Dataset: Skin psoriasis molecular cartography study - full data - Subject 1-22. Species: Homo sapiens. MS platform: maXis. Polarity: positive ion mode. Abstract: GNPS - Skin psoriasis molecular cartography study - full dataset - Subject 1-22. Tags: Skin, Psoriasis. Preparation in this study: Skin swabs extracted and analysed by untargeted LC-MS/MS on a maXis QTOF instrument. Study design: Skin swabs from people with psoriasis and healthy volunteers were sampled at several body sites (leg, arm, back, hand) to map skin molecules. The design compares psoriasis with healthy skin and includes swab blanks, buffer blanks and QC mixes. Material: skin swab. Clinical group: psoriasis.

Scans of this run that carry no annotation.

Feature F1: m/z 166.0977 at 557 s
124.0867: 15, 125.0779: 7, 148.0818: 2, 166.0991: 100

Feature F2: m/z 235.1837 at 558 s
86.0967: 24, 168.0318: 1, 235.1811: 100

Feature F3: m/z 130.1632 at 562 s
85.0393: 18, 87.0192: 8, 130.1595: 100

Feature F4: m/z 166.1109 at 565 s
106.0741: 21, 108.0039: 23, 124.0867: 100, 125.0861: 19, 148.0905: 18

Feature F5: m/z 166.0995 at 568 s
124.0896: 21, 151.0097: 5, 166.0993: 100

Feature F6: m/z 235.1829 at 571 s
86.0968: 17, 87.1031: 2, 136.0823: 2, 218.1423: 1, 235.1811: 100

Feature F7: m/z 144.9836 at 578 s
103.9545: 11, 121.9666: 100, 122.9663: 6, 144.9810: 73

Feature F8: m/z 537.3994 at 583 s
113.0629: 2, 163.1537: 2, 177.0806: 2, 181.0912: 2, 244.1183: 2, 279.1214: 2, 282.2801: 4, 289.8023: 2, 303.1283: 2, 309.0900: 2, 369.9854: 2, 371.1656: 2, 397.7823: 2, 409.7950: 2, 415.1032: 2, 437.1869: 2, 489.8057: 3, 537.3961: 100

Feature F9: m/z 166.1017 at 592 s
124.0854: 100

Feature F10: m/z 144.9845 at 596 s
87.0224: 7, 103.9570: 7, 105.9547: 12, 121.9669: 100, 131.9636: 10, 144.9827: 68
